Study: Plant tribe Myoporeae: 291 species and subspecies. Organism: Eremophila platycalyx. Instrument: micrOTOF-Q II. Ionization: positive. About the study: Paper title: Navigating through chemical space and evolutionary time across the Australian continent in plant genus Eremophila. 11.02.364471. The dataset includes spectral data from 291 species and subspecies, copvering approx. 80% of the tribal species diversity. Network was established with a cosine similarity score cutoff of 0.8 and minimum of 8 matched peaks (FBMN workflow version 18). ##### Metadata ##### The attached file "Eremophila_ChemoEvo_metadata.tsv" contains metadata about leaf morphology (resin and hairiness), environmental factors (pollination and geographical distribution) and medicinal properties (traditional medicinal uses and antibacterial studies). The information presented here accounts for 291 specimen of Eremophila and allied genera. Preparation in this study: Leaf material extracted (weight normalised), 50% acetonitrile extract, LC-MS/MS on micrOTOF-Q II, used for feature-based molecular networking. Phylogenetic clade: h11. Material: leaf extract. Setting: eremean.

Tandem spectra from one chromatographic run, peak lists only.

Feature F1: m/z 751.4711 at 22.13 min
107.088 : 5
109.062 : 8
121.102 : 4
123.115 : 5
128.088 : 4
161.133 : 5
186.132 : 5
215.176 : 3
259.210 : 4
261.212 : 4
267.211 : 16
268.212 : 4
285.219 : 21
286.219 : 5
303.232 : 100
304.233 : 31
309.223 : 4
327.236 : 6
328.233 : 6
345.235 : 12
371.214 : 4
431.258 : 4
449.240 : 4
589.490 : 4
647.457 : 5

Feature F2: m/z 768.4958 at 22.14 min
259.204 : 3
267.209 : 4
285.224 : 9
301.204 : 4
303.231 : 100
304.234 : 19
305.237 : 4
327.225 : 3
327.274 : 4
345.242 : 7
449.257 : 10
647.470 : 7
648.464 : 6

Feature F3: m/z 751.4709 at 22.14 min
81.068 : 5
83.083 : 4
107.081 : 4
109.066 : 4
123.119 : 6
133.100 : 3
149.130 : 4
150.135 : 4
159.113 : 4
161.131 : 5
173.138 : 3
179.142 : 5
190.170 : 5
191.143 : 4
201.165 : 3
215.176 : 5
241.190 : 5
257.218 : 4
259.216 : 4
267.214 : 12
275.235 : 4
285.221 : 22
286.219 : 7
303.232 : 100
304.235 : 26
327.237 : 11
345.238 : 8
346.240 : 6
431.274 : 3
647.467 : 6
648.433 : 3
749.650 : 3

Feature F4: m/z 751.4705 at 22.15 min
81.066 : 3
86.069 : 3
109.062 : 4
123.116 : 4
135.115 : 3
159.123 : 3
161.128 : 3
213.163 : 3
259.201 : 4
267.207 : 14
275.244 : 3
285.221 : 20
286.213 : 4
303.229 : 100
304.235 : 16
305.235 : 4
327.239 : 6
345.236 : 10
431.238 : 4
589.469 : 5
647.460 : 4
648.478 : 3

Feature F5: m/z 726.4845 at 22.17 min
161.129 : 3
257.224 : 5
259.201 : 4
267.211 : 6
267.249 : 3
285.217 : 17
286.217 : 3
287.245 : 3
303.230 : 100
304.233 : 19
305.235 : 6

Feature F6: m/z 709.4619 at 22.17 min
95.083 : 4
135.116 : 4
161.131 : 5
227.178 : 4
259.201 : 3
267.211 : 14
285.221 : 18
286.225 : 4
303.230 : 100
304.233 : 21

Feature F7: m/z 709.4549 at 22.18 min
81.068 : 4
95.086 : 4
109.099 : 4
135.116 : 5
161.134 : 4
179.141 : 5
227.177 : 4
257.223 : 3
267.211 : 9
285.220 : 17
303.231 : 100
304.234 : 20

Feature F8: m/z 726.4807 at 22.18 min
227.172 : 3
259.204 : 3
267.210 : 6
285.221 : 12
303.231 : 100
304.235 : 19

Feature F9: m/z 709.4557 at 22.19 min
135.115 : 4
137.095 : 3
161.132 : 3
257.228 : 3
267.209 : 8
275.234 : 3
285.221 : 14
286.224 : 3
303.230 : 100
304.235 : 22
305.239 : 3

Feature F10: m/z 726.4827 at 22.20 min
267.211 : 7
285.221 : 15
286.221 : 3
303.231 : 100
304.234 : 19

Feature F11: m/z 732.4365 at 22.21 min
731.444 : 100
731.973 : 5
732.440 : 38
732.575 : 8

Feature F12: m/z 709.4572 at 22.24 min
81.069 : 4
135.116 : 3
267.210 : 8
285.220 : 15
286.224 : 3
303.230 : 100
304.234 : 20

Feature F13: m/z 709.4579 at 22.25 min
135.115 : 3
161.132 : 3
179.143 : 3
267.211 : 9
285.220 : 16
286.223 : 4
303.231 : 100
304.234 : 20

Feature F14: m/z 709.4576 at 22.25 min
81.070 : 3
161.132 : 4
179.141 : 3
267.208 : 8
285.220 : 15
303.230 : 100
304.234 : 20

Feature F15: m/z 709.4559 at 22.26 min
81.070 : 3
161.132 : 3
179.144 : 3
227.177 : 3
267.210 : 8
285.220 : 16
286.223 : 3
303.231 : 100
304.234 : 21

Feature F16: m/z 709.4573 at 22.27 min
81.069 : 4
95.085 : 3
161.131 : 4
179.141 : 3
267.210 : 9
285.220 : 16
286.224 : 3
303.231 : 100
304.234 : 20

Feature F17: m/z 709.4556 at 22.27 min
81.069 : 3
161.132 : 4
267.209 : 7
285.220 : 14
303.230 : 100
304.234 : 21

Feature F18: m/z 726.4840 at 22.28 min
267.212 : 5
285.221 : 12
303.230 : 100
304.233 : 20

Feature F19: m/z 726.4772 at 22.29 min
267.209 : 6
285.219 : 12
286.219 : 3
303.230 : 100
304.234 : 19

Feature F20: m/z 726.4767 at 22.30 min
267.209 : 6
285.219 : 13
286.223 : 4
303.231 : 100
304.233 : 23

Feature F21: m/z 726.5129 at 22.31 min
267.208 : 6
285.219 : 12
286.222 : 4
303.230 : 100
304.232 : 20

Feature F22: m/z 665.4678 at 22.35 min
81.068 : 6
95.084 : 5
119.082 : 6
133.101 : 9
135.120 : 6
137.099 : 9
139.112 : 6
161.156 : 5
179.152 : 6
187.144 : 5
191.145 : 5
192.187 : 5
214.117 : 5
225.164 : 5
227.182 : 7
230.151 : 5
257.224 : 6
257.267 : 5
259.196 : 7
267.215 : 11
275.230 : 8
285.220 : 25
286.215 : 5
301.209 : 6
303.232 : 100
304.232 : 34
305.261 : 7
309.215 : 5
325.195 : 5
345.240 : 5
363.238 : 5
365.102 : 5
635.446 : 7
647.454 : 13

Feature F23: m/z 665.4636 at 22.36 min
79.053 : 4
81.072 : 5
82.073 : 7
95.084 : 5
107.081 : 5
123.084 : 4
123.120 : 6
132.102 : 5
145.103 : 5
147.114 : 6
151.164 : 5
161.134 : 8
181.146 : 4
185.133 : 5
191.169 : 4
199.144 : 7
207.128 : 5
211.156 : 4
223.213 : 5
225.178 : 4
227.182 : 6
241.191 : 5
259.204 : 5
267.207 : 9
268.209 : 5
269.224 : 7
275.233 : 9
285.221 : 17
285.277 : 4
287.234 : 9
303.229 : 100
304.233 : 31
345.232 : 9
647.458 : 13
648.479 : 5
649.493 : 5

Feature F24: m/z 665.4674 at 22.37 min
81.071 : 4
109.101 : 8
119.065 : 4
123.112 : 4
135.120 : 6
145.098 : 7
159.112 : 7
161.130 : 4
201.157 : 4
203.137 : 5
207.138 : 7
217.173 : 4
225.163 : 5
227.179 : 5
227.216 : 4
243.190 : 4
257.229 : 9
259.200 : 5
267.208 : 15
268.209 : 5
273.247 : 4
275.229 : 9
285.217 : 20
286.224 : 4
301.208 : 5
303.230 : 100
304.232 : 27
304.309 : 4
305.247 : 4
309.234 : 6
327.216 : 6
327.263 : 7
345.242 : 8
630.976 : 4
647.474 : 9
648.450 : 6

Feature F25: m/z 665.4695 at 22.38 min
81.072 : 9
83.088 : 3
95.089 : 5
107.095 : 8
109.062 : 3
109.098 : 10
133.099 : 6
135.115 : 6
137.095 : 4
159.114 : 3
161.133 : 6
179.141 : 5
185.131 : 6
187.143 : 4
189.171 : 4
191.141 : 5
199.146 : 4
201.161 : 5
227.190 : 5
241.201 : 6
257.226 : 7
260.220 : 3
267.211 : 6
268.208 : 4
273.213 : 3
275.242 : 4
285.220 : 21
286.229 : 6
303.230 : 100
304.236 : 16
309.205 : 4
327.228 : 6
343.267 : 3
345.239 : 8
647.445 : 5
648.463 : 5

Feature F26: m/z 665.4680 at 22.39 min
81.068 : 13
95.085 : 11
109.068 : 5
121.102 : 8
123.117 : 6
133.102 : 6
137.091 : 5
145.099 : 5
147.113 : 5
159.120 : 7
161.135 : 13
175.146 : 6
179.142 : 9
185.132 : 6
199.151 : 6
201.207 : 5
229.187 : 6
239.170 : 5
241.199 : 5
243.221 : 4
247.167 : 4
259.204 : 4
267.211 : 15
268.214 : 4
275.233 : 5
285.216 : 22
286.211 : 7
301.197 : 6
303.230 : 100
304.234 : 19
305.233 : 5
321.236 : 4
345.235 : 5
647.513 : 8
648.498 : 5
649.575 : 4

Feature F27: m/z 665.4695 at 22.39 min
81.070 : 5
107.086 : 4
109.063 : 4
121.097 : 5
123.114 : 8
125.096 : 4
133.098 : 5
135.118 : 7
145.097 : 4
149.133 : 8
159.112 : 6
161.132 : 4
163.149 : 3
173.129 : 3
203.140 : 4
207.142 : 4
227.175 : 4
259.203 : 6
267.219 : 7
275.244 : 5
285.222 : 25
286.217 : 4
303.230 : 100
304.236 : 33
327.230 : 7
345.235 : 4
363.256 : 4
363.312 : 4
647.457 : 10
648.455 : 4
648.558 : 4

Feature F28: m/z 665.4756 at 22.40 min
81.071 : 8
95.083 : 10
121.095 : 5
123.111 : 4
133.097 : 6
135.115 : 8
137.094 : 5
149.092 : 4
161.132 : 4
175.147 : 6
179.143 : 4
187.142 : 5
191.131 : 6
215.170 : 5
225.158 : 5
229.154 : 5
229.208 : 4
239.196 : 5
241.202 : 6
257.217 : 4
258.241 : 6
259.198 : 4
267.211 : 14
285.225 : 28
301.217 : 5
303.231 : 100
304.232 : 38
305.228 : 6
309.222 : 5
327.230 : 8
345.241 : 6
363.249 : 5
647.469 : 10
647.525 : 7
648.479 : 4
665.483 : 4

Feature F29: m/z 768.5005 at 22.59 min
79.058 : 9
135.113 : 6
221.209 : 6
227.171 : 6
239.155 : 7
257.221 : 9
259.209 : 6
267.204 : 7
285.217 : 24
303.231 : 100
304.232 : 25
327.255 : 8
345.230 : 9
431.235 : 7
449.249 : 6
449.295 : 6
575.538 : 6
647.472 : 6

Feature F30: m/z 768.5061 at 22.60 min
177.161 : 7
241.191 : 7
285.218 : 7
286.224 : 5
301.210 : 7
303.229 : 100
304.235 : 25
327.225 : 7
335.260 : 5
345.301 : 5
403.420 : 13
431.243 : 6
449.246 : 7
647.461 : 6
733.596 : 5

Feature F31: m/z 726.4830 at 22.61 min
151.116 : 3
164.128 : 3
199.192 : 4
241.191 : 4
242.197 : 4
257.228 : 7
259.211 : 6
267.208 : 9
268.203 : 5
285.218 : 15
286.218 : 5
287.237 : 4
303.229 : 100
304.230 : 18
305.241 : 5
407.242 : 5

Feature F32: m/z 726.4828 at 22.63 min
123.116 : 3
267.207 : 8
268.214 : 5
285.221 : 14
286.222 : 7
303.231 : 100
304.231 : 23
407.236 : 4
693.494 : 3

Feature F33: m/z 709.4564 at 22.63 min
81.067 : 7
95.084 : 4
95.133 : 4
109.095 : 5
121.099 : 3
131.085 : 5
135.116 : 3
145.108 : 3
161.132 : 8
164.152 : 3
175.149 : 4
177.162 : 5
179.143 : 8
193.156 : 4
202.160 : 4
205.161 : 4
207.158 : 4
225.159 : 4
243.199 : 3
259.207 : 4
267.205 : 11
269.230 : 4
285.219 : 26
286.225 : 8
287.238 : 9
289.190 : 4
303.231 : 100
304.232 : 25
305.245 : 23
306.249 : 4
391.253 : 4
407.266 : 4
658.012 : 3
665.525 : 4
693.480 : 7
693.562 : 3

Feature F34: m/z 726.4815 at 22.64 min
267.209 : 5
285.219 : 12
286.225 : 4
303.231 : 100
304.235 : 22
407.235 : 4

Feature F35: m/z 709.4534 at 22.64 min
81.069 : 7
95.088 : 4
109.063 : 3
123.118 : 4
133.102 : 4
137.093 : 4
161.132 : 5
201.160 : 4
213.161 : 4
257.220 : 6
267.210 : 10
275.232 : 4
285.220 : 20
286.225 : 5
287.239 : 4
303.230 : 100
304.236 : 22
305.246 : 14
693.463 : 3

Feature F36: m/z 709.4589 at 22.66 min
81.068 : 4
107.084 : 3
123.114 : 3
159.114 : 4
161.132 : 5
227.177 : 4
267.208 : 10
285.219 : 16
286.227 : 3
287.237 : 4
303.231 : 100
304.234 : 17
305.244 : 13

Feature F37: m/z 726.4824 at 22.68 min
267.208 : 5
285.222 : 12
303.231 : 100
304.235 : 17

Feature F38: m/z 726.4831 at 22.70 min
267.209 : 5
285.221 : 12
303.231 : 100
304.233 : 21

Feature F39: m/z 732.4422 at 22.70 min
134.110 : 100

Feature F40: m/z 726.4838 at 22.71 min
267.210 : 5
285.219 : 11
303.229 : 100
304.235 : 22
